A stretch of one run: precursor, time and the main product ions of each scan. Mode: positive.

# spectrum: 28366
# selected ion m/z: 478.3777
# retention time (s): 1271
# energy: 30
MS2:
88.112, 100
$$$$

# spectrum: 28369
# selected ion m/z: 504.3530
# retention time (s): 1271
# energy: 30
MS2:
88.112, 100
102.127, 64
252.885, 29
308.083, 27
$$$$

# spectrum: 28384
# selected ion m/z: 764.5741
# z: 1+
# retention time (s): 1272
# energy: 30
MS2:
102.128, 100
133.136, 3
257.954, 3
346.958, 3
374.656, 3
569.533, 3
720.667, 3
$$$$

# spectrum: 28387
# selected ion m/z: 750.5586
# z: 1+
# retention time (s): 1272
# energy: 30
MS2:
88.112, 100
166.012, 4
283.262, 9
338.287, 4
494.496, 6
$$$$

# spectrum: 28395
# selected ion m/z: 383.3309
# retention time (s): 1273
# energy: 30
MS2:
52.765, 18
63.406, 19
84.269, 16
86.928, 19
102.128, 26
164.334, 17
383.332, 100
$$$$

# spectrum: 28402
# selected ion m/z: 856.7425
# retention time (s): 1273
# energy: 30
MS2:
95.324, 52
132.310, 44
155.301, 50
856.744, 100
$$$$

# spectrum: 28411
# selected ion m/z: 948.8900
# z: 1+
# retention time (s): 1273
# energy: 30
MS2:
102.127, 100
103.131, 10
$$$$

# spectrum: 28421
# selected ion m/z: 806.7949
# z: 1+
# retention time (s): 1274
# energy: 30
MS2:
88.112, 100
93.862, 28
118.888, 27
184.073, 33
246.907, 33
273.226, 26
506.147, 27
533.452, 26
566.197, 25
$$$$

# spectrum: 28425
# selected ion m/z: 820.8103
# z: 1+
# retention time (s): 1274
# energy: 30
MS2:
102.128, 100
184.073, 78
502.208, 55
734.612, 58
$$$$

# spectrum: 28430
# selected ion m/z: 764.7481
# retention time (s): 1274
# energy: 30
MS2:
102.127, 100
194.864, 3
366.698, 3
649.137, 3
$$$$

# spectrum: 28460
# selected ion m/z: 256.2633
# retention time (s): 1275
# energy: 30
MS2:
86.839, 9
150.683, 13
191.325, 9
194.011, 12
240.644, 9
256.263, 100
$$$$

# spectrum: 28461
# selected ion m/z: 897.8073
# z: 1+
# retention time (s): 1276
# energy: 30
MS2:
95.086, 67
201.876, 59
375.023, 57
597.643, 60
611.505, 82
612.510, 100
635.702, 73
725.547, 62
$$$$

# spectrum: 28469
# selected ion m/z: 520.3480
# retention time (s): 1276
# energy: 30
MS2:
55.918, 45
78.114, 40
88.112, 100
102.127, 80
269.294, 42
$$$$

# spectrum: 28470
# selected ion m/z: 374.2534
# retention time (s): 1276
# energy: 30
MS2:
77.067, 30
88.112, 100
102.128, 68
115.015, 30
193.168, 29
367.443, 34
$$$$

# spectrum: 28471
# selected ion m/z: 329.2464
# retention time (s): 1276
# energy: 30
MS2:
88.112, 26
102.128, 100
130.372, 17
138.663, 16
$$$$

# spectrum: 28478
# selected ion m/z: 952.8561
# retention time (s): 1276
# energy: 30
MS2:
102.128, 28
103.087, 28
111.044, 100
194.813, 28
$$$$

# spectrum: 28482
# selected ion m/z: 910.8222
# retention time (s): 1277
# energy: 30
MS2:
95.086, 35
215.020, 32
253.953, 34
292.353, 32
625.522, 100
$$$$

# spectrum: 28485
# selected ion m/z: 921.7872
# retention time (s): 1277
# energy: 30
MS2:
97.101, 6
102.127, 10
109.101, 4
111.116, 4
121.100, 5
489.904, 4
605.543, 7
606.551, 8
607.545, 6
617.553, 10
619.560, 6
620.561, 10
621.566, 6
625.516, 6
639.538, 14
921.786, 100
$$$$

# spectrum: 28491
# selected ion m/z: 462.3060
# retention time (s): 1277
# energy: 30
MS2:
65.902, 30
88.112, 100
102.128, 49
154.064, 29
212.046, 31
$$$$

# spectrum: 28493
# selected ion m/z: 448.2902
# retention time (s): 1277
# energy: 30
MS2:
52.350, 33
62.813, 34
88.112, 100
102.128, 55
126.429, 34
430.969, 35
$$$$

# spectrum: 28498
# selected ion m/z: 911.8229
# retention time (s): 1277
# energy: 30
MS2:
97.101, 53
622.717, 47
625.520, 54
626.520, 100
$$$$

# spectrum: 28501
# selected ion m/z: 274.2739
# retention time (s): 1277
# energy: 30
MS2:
85.996, 13
105.126, 13
117.854, 14
274.275, 100
$$$$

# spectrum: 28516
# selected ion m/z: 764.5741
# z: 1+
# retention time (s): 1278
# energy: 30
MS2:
102.127, 100
228.215, 2
398.417, 2
657.008, 2
$$$$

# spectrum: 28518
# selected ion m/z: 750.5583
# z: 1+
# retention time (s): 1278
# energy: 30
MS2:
88.112, 100
102.192, 3
113.521, 3
209.870, 3
551.355, 3
$$$$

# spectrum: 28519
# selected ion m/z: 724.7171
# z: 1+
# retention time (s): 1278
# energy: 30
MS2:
112.940, 70
168.953, 75
293.779, 83
665.606, 100
$$$$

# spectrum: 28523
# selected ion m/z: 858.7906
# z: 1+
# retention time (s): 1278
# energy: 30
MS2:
197.263, 78
642.618, 81
665.746, 100
679.527, 91
$$$$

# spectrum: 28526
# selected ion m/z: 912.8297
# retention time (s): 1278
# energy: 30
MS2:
202.193, 76
216.692, 84
233.704, 83
246.456, 82
297.497, 100
$$$$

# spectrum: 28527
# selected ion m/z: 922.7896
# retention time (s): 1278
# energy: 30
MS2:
102.127, 34
105.122, 7
353.303, 10
427.731, 7
637.525, 14
922.792, 100
$$$$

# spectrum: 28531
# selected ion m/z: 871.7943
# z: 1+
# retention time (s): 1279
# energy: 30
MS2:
200.711, 29
589.518, 100
686.925, 31
$$$$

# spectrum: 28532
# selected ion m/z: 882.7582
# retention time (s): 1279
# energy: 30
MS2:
236.154, 34
485.390, 36
587.730, 38
592.538, 33
593.544, 100
797.352, 34
882.766, 77
$$$$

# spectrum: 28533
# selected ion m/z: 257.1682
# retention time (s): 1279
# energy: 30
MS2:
83.479, 10
175.089, 14
175.645, 11
257.168, 100
$$$$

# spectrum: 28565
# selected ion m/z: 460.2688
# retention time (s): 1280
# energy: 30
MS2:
88.112, 58
102.128, 56
119.086, 65
157.187, 30
159.065, 100
383.317, 48
435.839, 30
$$$$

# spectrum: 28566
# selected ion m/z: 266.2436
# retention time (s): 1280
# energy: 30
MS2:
50.320, 6
59.811, 5
60.797, 5
68.193, 6
72.285, 5
77.456, 5
81.664, 5
102.127, 100
133.264, 5
136.521, 6
181.167, 5
$$$$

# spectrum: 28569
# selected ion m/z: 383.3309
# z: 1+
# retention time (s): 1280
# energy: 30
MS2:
102.128, 17
295.686, 18
315.784, 17
383.333, 100
$$$$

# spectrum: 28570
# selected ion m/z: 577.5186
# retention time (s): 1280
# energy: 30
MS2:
83.085, 27
109.101, 34
516.695, 28
551.562, 26
577.522, 100
$$$$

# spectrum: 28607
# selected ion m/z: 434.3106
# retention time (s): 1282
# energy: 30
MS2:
88.112, 100
102.127, 49
160.901, 43
290.764, 48
$$$$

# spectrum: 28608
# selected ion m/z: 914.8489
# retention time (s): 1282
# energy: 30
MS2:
97.101, 78
109.101, 51
121.103, 41
135.118, 41
151.149, 34
226.857, 35
279.269, 35
434.971, 36
509.499, 36
603.535, 46
617.550, 98
618.557, 100
632.574, 61
796.404, 37
$$$$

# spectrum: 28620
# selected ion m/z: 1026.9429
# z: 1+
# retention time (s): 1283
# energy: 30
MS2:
385.963, 94
678.146, 100
$$$$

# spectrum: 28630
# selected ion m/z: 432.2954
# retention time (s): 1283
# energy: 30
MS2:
88.112, 100
102.128, 72
157.058, 29
159.065, 26
170.210, 28
$$$$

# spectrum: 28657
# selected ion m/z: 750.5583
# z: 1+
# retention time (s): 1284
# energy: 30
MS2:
82.237, 2
85.561, 3
88.112, 100
104.216, 3
132.148, 3
182.821, 3
$$$$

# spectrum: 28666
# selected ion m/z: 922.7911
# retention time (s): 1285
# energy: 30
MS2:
109.101, 26
607.557, 33
608.567, 33
620.570, 35
622.580, 40
636.594, 24
720.920, 25
922.793, 100
$$$$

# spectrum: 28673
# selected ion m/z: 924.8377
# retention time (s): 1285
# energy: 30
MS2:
118.848, 30
204.168, 28
387.971, 29
639.537, 100
859.849, 34
$$$$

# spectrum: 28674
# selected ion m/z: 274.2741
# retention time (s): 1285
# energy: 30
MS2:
54.699, 17
197.734, 16
207.754, 16
245.503, 18
262.053, 14
274.273, 100
$$$$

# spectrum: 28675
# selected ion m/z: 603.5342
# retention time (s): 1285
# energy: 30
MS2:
81.070, 71
83.085, 69
107.894, 60
145.920, 61
464.408, 67
549.775, 62
603.539, 100
$$$$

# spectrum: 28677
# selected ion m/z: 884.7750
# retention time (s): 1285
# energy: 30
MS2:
136.045, 34
326.860, 34
880.261, 38
884.779, 100
$$$$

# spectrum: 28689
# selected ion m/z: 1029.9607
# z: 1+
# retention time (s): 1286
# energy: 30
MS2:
292.930, 87
326.605, 100
$$$$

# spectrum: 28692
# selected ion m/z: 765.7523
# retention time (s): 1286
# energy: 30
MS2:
102.127, 100
103.131, 14
105.378, 5
110.929, 6
$$$$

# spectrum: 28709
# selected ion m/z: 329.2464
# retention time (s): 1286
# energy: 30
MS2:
51.337, 15
63.702, 13
88.112, 33
102.128, 100
$$$$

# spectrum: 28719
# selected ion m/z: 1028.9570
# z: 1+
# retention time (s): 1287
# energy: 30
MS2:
147.116, 34
313.091, 31
351.994, 28
369.351, 64
370.354, 100
520.845, 31
$$$$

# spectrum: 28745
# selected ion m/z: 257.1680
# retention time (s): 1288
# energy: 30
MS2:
88.112, 13
175.091, 19
257.168, 100
$$$$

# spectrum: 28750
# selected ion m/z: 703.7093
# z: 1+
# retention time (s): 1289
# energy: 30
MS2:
89.060, 83
105.129, 48
111.986, 43
133.086, 100
$$$$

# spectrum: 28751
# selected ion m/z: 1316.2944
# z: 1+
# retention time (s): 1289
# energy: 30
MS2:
161.133, 36
369.352, 100
370.359, 35
850.168, 31
917.639, 32
1160.050, 34
$$$$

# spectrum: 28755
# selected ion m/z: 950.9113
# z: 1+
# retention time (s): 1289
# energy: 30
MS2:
102.128, 100
127.124, 42
128.091, 32
259.889, 32
820.268, 33
$$$$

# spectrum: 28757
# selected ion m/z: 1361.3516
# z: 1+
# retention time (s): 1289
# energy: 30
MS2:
228.127, 80
266.343, 88
303.603, 100
$$$$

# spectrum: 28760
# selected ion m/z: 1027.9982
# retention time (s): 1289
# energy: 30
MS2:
135.117, 29
147.117, 25
161.133, 27
369.352, 100
370.352, 44
$$$$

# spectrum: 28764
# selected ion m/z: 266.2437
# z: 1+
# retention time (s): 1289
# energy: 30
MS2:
58.015, 3
59.561, 3
78.645, 3
102.127, 100
108.682, 4
127.605, 3
133.621, 3
$$$$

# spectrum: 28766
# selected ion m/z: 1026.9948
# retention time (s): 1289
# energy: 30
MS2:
147.117, 38
161.132, 45
172.966, 27
175.147, 34
195.943, 29
300.680, 28
324.042, 29
369.352, 100
$$$$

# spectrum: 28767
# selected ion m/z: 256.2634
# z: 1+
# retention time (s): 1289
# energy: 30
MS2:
60.985, 6
87.106, 5
175.090, 6
194.010, 8
256.263, 100
$$$$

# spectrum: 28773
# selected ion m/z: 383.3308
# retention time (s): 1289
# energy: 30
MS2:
73.586, 12
88.112, 19
139.295, 14
257.401, 14
378.784, 13
383.330, 100
$$$$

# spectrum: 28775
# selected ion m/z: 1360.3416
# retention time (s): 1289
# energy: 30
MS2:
154.937, 95
189.007, 94
255.285, 100
272.836, 85
$$$$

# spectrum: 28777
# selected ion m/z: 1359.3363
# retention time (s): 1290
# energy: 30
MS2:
174.762, 100
314.108, 75
671.034, 92
1111.008, 93
$$$$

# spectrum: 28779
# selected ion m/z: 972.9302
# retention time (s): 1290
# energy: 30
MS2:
102.128, 100
109.101, 11
648.593, 13
673.613, 11
$$$$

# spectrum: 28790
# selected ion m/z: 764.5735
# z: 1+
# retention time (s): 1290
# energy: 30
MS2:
102.127, 100
148.383, 2
$$$$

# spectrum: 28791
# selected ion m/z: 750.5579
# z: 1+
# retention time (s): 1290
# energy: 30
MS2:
84.203, 2
88.112, 100
203.899, 2
281.451, 3
520.557, 2
$$$$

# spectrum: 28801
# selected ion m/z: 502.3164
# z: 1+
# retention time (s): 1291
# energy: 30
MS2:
88.112, 100
102.128, 14
144.208, 10
351.557, 10
$$$$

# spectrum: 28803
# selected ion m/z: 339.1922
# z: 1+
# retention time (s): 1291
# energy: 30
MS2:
67.431, 37
88.112, 40
102.128, 100
114.780, 38
123.151, 44
$$$$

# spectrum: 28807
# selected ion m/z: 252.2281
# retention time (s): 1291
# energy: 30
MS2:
74.020, 4
88.112, 8
102.127, 100
129.008, 4
$$$$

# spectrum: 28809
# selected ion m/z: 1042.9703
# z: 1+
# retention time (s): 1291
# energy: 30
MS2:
127.370, 100
129.126, 93
352.787, 92
709.644, 95
$$$$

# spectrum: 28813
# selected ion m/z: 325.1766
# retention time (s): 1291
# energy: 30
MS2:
81.950, 29
88.112, 100
100.887, 31
176.195, 24
219.844, 23
$$$$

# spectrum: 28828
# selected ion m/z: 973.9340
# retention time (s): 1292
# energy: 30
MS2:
102.128, 100
109.101, 45
110.916, 28
541.527, 29
618.563, 41
646.592, 34
660.605, 67
674.621, 62
$$$$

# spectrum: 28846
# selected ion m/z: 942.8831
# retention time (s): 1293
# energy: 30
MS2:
529.948, 92
632.765, 100
662.417, 95
905.946, 86
$$$$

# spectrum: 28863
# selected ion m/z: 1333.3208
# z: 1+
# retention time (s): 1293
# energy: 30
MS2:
339.396, 92
393.875, 94
744.124, 100
$$$$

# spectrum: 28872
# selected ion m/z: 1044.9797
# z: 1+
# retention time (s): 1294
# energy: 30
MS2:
165.886, 87
233.002, 100
492.171, 99
656.039, 97
844.088, 98
$$$$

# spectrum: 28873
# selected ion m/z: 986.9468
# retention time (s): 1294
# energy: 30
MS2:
109.101, 72
275.198, 70
378.121, 59
673.593, 81
831.479, 100
$$$$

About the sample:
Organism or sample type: Caenorhabditis elegans
Instrument: Thermo Orbitrap ID-X Tribrid
Method: positive mode lipidomics, C18
Time: day 1 adult
Material: whole worms (day 1 adults)
Genotype: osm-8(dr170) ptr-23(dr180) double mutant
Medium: NGM plates with OP50, 51 mM NaCl
Run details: sample source: C.Elegans tissue
Data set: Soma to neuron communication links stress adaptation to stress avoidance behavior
